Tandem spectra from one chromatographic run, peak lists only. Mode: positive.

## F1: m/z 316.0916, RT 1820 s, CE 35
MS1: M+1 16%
116.060:1339
218.844:2268
235.024:1833
240.173:1875
250.984:2235
255.161:2937
257.889:1393
260.942:9599
270.166:1234
271.161:1781
272.856:3581
275.182:1921
282.969:1560
288.144:4294
289.988:2944
290.949:1328
295.900:3049
297.284:2480
298.268:9999
300.154:4253
301.201:1878
303.093:2614

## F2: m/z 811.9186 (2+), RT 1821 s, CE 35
666.514:2207
680.293:4863
681.044:2505
723.151:1418
727.881:353
728.804:399
736.815:9999
737.538:5595
738.412:429
788.547:2484
793.705:1091
794.671:318
802.182:940
995.427:465
1065.536:705
1066.457:644
1067.440:416
1164.630:1019
1165.515:1672
1166.550:647
1221.482:343
1222.613:864

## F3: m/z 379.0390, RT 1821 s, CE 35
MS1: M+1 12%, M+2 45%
309.991:3459
310.950:9999

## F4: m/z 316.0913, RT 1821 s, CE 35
174.178:1557
178.041:1920
204.144:1017
237.072:1527
243.282:866
261.018:3193
269.016:1987
270.082:3056
271.016:902
272.233:1382
273.156:2617
274.835:9418
279.039:1592
283.817:999
288.225:4316
292.239:940
297.165:2539
298.254:9999
300.277:1949
301.927:1229
304.262:1791
308.135:1543

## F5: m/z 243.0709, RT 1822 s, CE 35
116.078:995
130.980:1592
145.145:1344
150.039:726
159.009:2145
164.924:926
173.145:1821
182.807:1119
188.019:851
197.217:1537
199.073:749
201.234:790
201.918:5746
208.205:645
212.260:1560
214.227:1833
215.100:3093
216.218:663
221.894:3845
225.131:9999
227.032:1600
234.797:5698

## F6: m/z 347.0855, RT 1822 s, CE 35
207.063:927
227.142:1193
247.079:1527
268.130:1595
284.207:1410
291.347:1060
299.342:895
301.135:7177
303.111:1074
304.140:1164
305.133:1860
310.846:1035
317.083:1791
318.765:3923
320.964:927
322.146:2683
328.168:9999
329.235:7294
330.009:1755
331.059:1400
331.967:3386
339.783:3916

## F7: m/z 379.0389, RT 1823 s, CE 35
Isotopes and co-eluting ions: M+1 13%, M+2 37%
309.958:3364
310.966:9999

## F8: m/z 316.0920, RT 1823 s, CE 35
133.093:1136
186.170:1250
225.273:1669
242.034:1240
255.198:1609
255.972:1338
260.214:3808
261.027:4008
270.086:1833
271.236:3022
273.119:9999
275.089:6118
278.875:2071
284.192:1371
288.005:5273
292.188:2666
293.095:1642
295.217:3149
297.322:2016
298.141:8417
300.313:1697
306.877:3501

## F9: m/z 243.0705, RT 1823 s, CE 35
88.004:1636
102.076:601
104.997:769
133.051:606
142.079:1223
147.007:520
149.170:1802
153.115:928
160.876:423
180.024:527
183.156:673
186.164:684
197.044:1590
198.906:4194
199.921:535
202.177:2971
211.243:1723
215.156:1467
216.151:595
221.967:472
225.160:9999
226.114:873

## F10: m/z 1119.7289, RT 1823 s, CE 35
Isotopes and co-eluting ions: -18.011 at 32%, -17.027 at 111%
563.489:1432
662.588:5390
754.050:4709
989.320:2400
1029.443:9701
1057.195:7831
1059.413:4047
1089.705:6430
1103.717:9999

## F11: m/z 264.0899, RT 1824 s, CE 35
218.033:693
235.994:648
246.222:708
248.991:9999

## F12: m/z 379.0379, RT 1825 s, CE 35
310.025:3686
310.965:9999

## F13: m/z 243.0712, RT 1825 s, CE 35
80.912:1493
86.095:1184
102.094:3147
140.875:1650
142.961:1938
159.120:1207
165.209:1874
182.985:3659
186.948:1990
196.919:3291
197.953:1468
200.189:1952
202.041:9999
207.069:1337
211.244:6528
215.226:6284
219.965:4899
220.935:4018
226.190:2522
227.184:3183
228.867:1655
235.068:7533

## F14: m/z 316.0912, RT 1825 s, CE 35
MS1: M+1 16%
232.147:769
238.958:877
241.246:685
255.182:1577
261.010:4736
263.168:964
265.108:931
269.884:685
273.065:1092
274.907:4013
278.818:1323
280.065:2568
284.243:917
285.955:2154
288.340:2066
292.715:2330
298.159:9999
300.021:1661
300.922:1396
306.981:1260
308.070:994
309.317:893

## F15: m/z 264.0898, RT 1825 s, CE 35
180.051:340
217.970:432
235.937:504
246.254:839
247.128:373
249.042:9999
255.014:305

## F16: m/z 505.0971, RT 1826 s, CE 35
282.976:456
414.907:612
473.049:9999
487.104:3791
488.993:6205

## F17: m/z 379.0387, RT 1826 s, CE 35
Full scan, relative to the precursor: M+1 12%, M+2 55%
310.150:4284
311.006:9999

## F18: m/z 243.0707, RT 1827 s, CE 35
87.969:3259
95.080:760
113.091:1940
137.144:897
147.132:2217
153.011:1390
171.092:1889
183.205:2179
185.854:2113
198.214:784
199.142:730
200.165:1891
200.924:3752
201.957:6078
211.187:2339
213.149:3008
213.980:1225
215.087:4419
223.837:2240
225.176:9999
227.120:2544
233.976:4377

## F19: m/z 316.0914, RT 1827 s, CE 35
132.169:572
227.225:1157
234.243:420
240.217:718
241.218:547
243.161:436
254.309:863
260.864:2496
272.063:778
273.192:2810
274.181:1272
274.914:1853
280.138:1909
281.857:411
288.244:954
288.894:651
292.698:793
297.276:1742
298.330:9999
299.920:1160
301.066:607
308.012:597

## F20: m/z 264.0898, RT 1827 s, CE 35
218.088:521
223.040:334
235.890:372
246.236:935
248.987:9999
249.932:374
251.013:319

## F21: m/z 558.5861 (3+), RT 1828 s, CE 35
456.398:1416
462.382:9999
465.702:1636
471.646:9774
472.344:605
503.373:1750
509.411:1189
537.839:547
543.927:390
546.492:1276
547.114:1617
583.354:442
680.410:360
706.830:594

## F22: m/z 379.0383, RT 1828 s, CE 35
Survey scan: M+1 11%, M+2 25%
309.990:3056
310.964:9999

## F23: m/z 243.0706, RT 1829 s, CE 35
94.022:556
133.015:500
144.136:812
147.031:3098
152.993:2214
172.149:497
172.919:695
181.155:605
186.220:781
187.139:1199
195.134:541
197.146:1936
199.075:2939
200.095:1615
202.159:2658
210.861:527
214.044:1175
214.994:1213
221.003:1456
225.094:9999
233.945:2932
235.006:2759

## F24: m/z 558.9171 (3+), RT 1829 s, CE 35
456.406:694
462.347:5258
463.039:884
465.945:746
471.749:9999
503.321:1451
509.208:421
509.820:444
543.445:368
546.929:2309
547.834:381
707.092:376

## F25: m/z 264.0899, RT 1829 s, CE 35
236.008:495
248.968:9999

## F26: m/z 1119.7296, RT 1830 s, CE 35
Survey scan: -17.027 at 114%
396.979:2702
485.267:5000
488.964:6235
665.248:8632
838.504:3510
861.653:3278
1011.684:4025
1053.740:9999
1104.803:7319

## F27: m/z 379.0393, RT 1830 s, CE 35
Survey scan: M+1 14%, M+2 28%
309.998:3288
310.956:9999

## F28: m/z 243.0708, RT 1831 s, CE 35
101.073:1586
123.135:1498
128.907:2430
147.027:8744
163.047:2328
172.000:1893
173.211:4123
185.943:3418
187.136:2347
192.862:1545
197.100:2832
198.846:1716
199.823:1557
201.968:5961
205.150:2304
208.051:1439
214.974:2502
225.121:6699
228.191:2680
230.797:1152
234.263:5620
235.010:9999

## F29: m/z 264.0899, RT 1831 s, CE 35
235.946:457
249.003:9999

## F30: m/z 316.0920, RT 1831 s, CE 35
131.000:1343
133.019:1941
151.856:1860
171.074:1388
185.064:1416
219.153:1919
241.100:1532
246.300:2187
250.878:3147
255.047:1440
261.039:9999
263.321:2673
266.721:1810
270.294:5375
271.312:1695
275.195:4023
279.080:3798
280.042:9457
287.845:5522
296.149:1431
300.214:7343
302.839:3149

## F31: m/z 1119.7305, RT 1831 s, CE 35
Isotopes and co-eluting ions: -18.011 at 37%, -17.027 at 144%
514.224:4211
822.578:1388
893.542:9999
906.331:693
921.775:1883
943.318:1993
969.613:1123
988.037:2558
1016.406:1756
1043.120:3061
1074.130:3615
1090.668:3264
1097.191:6093
1100.037:8036
1104.807:2839

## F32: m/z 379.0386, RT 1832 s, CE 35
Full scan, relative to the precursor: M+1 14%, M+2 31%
310.025:2834
310.996:9999

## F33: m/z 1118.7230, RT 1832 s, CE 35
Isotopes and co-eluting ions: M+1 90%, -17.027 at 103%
780.773:4904
875.842:2807
904.732:9999
1028.573:2976
1043.698:9750

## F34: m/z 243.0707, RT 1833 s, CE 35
104.960:1369
113.063:991
135.078:1008
137.009:1335
143.009:2153
144.014:990
145.170:3027
147.059:4289
153.016:4536
183.204:1006
197.055:1106
199.128:3410
202.033:6928
205.149:3752
210.929:1289
212.987:1031
214.187:1271
215.044:1612
222.778:2008
225.174:9999
226.042:3261
234.889:9491

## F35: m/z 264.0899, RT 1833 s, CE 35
218.056:865
235.924:357
246.289:882
247.101:369
249.070:9999
251.122:475

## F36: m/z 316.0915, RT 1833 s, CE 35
123.143:1225
245.225:591
255.145:1473
260.318:2644
261.037:4697
269.998:2998
272.170:781
272.956:4887
275.002:7734
279.025:1202
280.230:1199
283.186:1154
284.216:698
287.268:1645
288.195:2575
291.082:1039
295.306:713
296.003:1112
297.218:3835
298.232:9999
298.901:569
301.031:2422

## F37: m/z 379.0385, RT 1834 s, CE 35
309.964:3200
310.941:9999

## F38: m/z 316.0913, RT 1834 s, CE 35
161.030:765
185.999:712
204.145:1116
227.199:1169
232.260:912
238.081:1474
251.217:1401
259.054:1182
261.058:2707
269.950:806
273.057:1871
274.862:4538
280.027:1141
283.158:1972
287.157:1180
288.307:823
292.753:1822
297.203:1872
298.117:9999
299.106:967
300.029:3584
308.908:1586

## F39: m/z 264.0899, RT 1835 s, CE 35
180.148:326
235.760:440
246.121:431
248.965:9999

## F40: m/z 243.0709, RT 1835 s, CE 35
89.060:691
110.975:731
140.924:1723
146.956:4797
152.975:1548
169.134:2085
197.048:662
200.022:937
201.952:2059
207.073:1012
209.882:952
211.186:707
212.001:2112
215.260:1459
220.228:2561
222.266:6542
224.215:852
225.193:9999
230.787:1031
232.149:826
235.131:3471
236.247:2932

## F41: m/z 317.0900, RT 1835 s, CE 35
203.209:956
213.197:803
260.832:4514
262.060:759
264.258:975
271.108:6259
273.061:796
273.868:1125
274.965:1153
275.860:6279
277.005:1000
281.144:1648
286.173:964
288.277:814
289.027:1749
295.349:954
297.149:723
299.103:9999
301.144:1119
305.047:1125
307.380:884
309.755:1042

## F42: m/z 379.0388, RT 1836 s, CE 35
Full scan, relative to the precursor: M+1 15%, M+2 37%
309.966:3383
310.944:9999

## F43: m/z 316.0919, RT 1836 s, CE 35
109.149:1373
177.048:948
249.164:811
249.951:1717
255.269:983
258.208:927
260.908:2411
270.217:4731
271.901:1706
273.125:2727
273.928:1362
274.953:6865
285.261:966
288.163:4052
289.954:2091
293.139:1730
298.220:9999
301.006:2401
301.782:1842
307.268:1564
308.238:2396
309.319:2193

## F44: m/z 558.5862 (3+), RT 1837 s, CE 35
456.630:1448
461.770:463
462.450:7748
465.818:1550
471.720:9999
503.068:1086
503.783:1044
509.430:563
537.464:381
544.010:309
546.692:2064
547.419:731
583.392:376
680.366:385
698.019:427
707.088:779

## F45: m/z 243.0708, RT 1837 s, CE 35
88.941:786
102.049:1354
121.154:881
147.110:2661
153.065:2027
166.146:1250
170.052:939
187.111:1638
195.089:1369
196.972:3147
199.123:2954
200.075:721
205.026:755
207.022:1029
213.226:1334
215.078:943
220.108:1975
222.162:750
225.275:9999
228.068:959
235.040:2666
235.890:1063

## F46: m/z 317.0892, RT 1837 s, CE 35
133.018:880
177.068:663
229.066:1214
236.868:1151
246.175:931
261.116:2920
262.099:3071
271.214:9999
273.073:5097
274.220:1293
276.105:2065
277.112:1090
279.154:790
281.120:2422
288.958:811
299.261:8427
300.119:988
301.134:5624
305.371:748
307.334:832
308.313:2883
309.312:1016

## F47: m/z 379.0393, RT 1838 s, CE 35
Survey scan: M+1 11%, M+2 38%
310.009:2851
310.995:9999

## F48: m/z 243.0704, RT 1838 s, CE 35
88.980:939
113.143:1715
121.047:1990
136.942:3152
140.050:1608
145.103:1647
147.175:8832
153.019:2788
158.980:961
163.147:2081
169.120:2534
183.001:1032
187.080:2125
199.174:2109
199.957:5180
202.023:3154
225.105:9999
228.208:1128
228.839:2201
231.082:1512
235.131:4660
235.778:7753

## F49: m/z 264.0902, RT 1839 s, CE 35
217.940:467
235.831:609
248.978:9999
251.025:330

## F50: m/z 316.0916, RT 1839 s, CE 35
152.122:1687
177.075:2112
215.153:1535
226.039:1207
231.283:892
236.063:916
256.080:873
258.882:887
261.034:5156
270.061:1731
273.057:3911
274.918:8451
279.284:3205
280.178:2995
288.799:1950
292.734:2546
297.372:6406
298.231:9999
299.931:3322
306.344:1942
307.144:1100
308.177:1319

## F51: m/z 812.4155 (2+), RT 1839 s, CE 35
666.169:478
666.859:906
680.247:2082
681.052:4043
682.046:398
723.338:881
723.975:446
728.652:588
737.188:9999
737.929:3195
738.598:535
788.834:1240
789.578:1327
794.535:855
802.793:743
1066.532:644
1067.515:552
1164.581:409
1165.550:1097
1166.551:1355
1167.552:567
1223.657:616

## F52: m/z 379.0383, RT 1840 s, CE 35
309.969:3227
310.960:9999

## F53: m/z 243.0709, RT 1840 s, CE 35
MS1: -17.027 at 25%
102.058:885
103.015:873
129.045:1119
130.144:922
130.946:763
147.022:2695
155.071:754
163.207:979
186.987:2712
197.174:1233
198.940:3977
201.918:8256
207.202:1043
211.188:865
212.001:2788
214.892:1493
221.955:2488
222.771:5532
225.150:9999
226.223:1333
227.042:632
234.819:6327

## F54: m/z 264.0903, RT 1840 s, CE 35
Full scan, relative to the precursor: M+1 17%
218.055:334
248.973:9999
250.150:313

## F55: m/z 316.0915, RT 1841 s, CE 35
133.108:1032
185.070:815
204.228:766
228.175:2394
246.189:842
257.178:524
260.906:3759
262.985:669
269.167:568
270.122:2300
272.733:2590
274.733:6181
278.842:1143
288.044:3022
294.293:989
296.365:911
297.185:1865
298.295:9999
299.297:741
306.263:2110
307.126:1451
308.146:3305

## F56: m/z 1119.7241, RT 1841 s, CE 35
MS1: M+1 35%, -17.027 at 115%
589.149:2785
939.417:2751
1056.775:1045
1063.323:6049
1105.023:9999

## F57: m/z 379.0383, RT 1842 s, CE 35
310.035:4338
310.961:9999

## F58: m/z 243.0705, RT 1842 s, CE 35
76.998:1332
112.948:1125
136.916:1207
145.149:2788
147.194:4274
149.035:1344
152.814:5815
162.901:1207
171.132:1399
197.225:2042
199.055:2890
201.080:2248
202.004:3359
202.868:964
209.247:1514
215.076:2937
221.765:3523
225.275:9999
227.892:1880
231.072:656
231.913:1455
235.187:9862

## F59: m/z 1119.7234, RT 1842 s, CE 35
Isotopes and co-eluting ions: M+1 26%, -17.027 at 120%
935.848:2573
957.495:5786
977.737:2761
1092.418:5844
1101.454:9999

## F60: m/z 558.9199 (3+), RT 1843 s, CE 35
456.268:597
457.229:377
462.417:9325
465.740:1305
471.082:743
471.769:9999
503.244:888
503.878:770
509.229:713
537.844:318
546.822:2212
698.620:307
706.944:584

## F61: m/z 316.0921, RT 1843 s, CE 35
132.079:3122
133.083:1188
144.839:1296
172.179:1505
176.965:1781
188.091:1383
234.194:1159
241.190:2170
249.932:1400
255.933:3025
259.787:1493
261.024:3457
269.983:1626
275.069:8588
280.142:1733
288.163:2452
295.060:7529
297.228:4892
298.236:9999
299.995:2805
301.227:3186
306.960:1139

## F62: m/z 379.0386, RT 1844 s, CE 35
309.989:3193
310.989:9999

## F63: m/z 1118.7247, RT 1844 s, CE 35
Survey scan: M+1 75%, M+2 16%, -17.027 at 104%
769.170:3159
1045.438:3796
1069.561:3195
1087.332:2937
1100.007:9999
1102.054:2058
1104.828:1550

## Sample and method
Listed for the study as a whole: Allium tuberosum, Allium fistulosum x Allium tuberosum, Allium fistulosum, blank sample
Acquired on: LTQ-FT (Thermo Fisher Scientific)
Run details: cultivar: Nissatonegi; tissue: leaf; organism: Allium fistulosum
Project: Comaparaive metabolite analysis of three Allium species
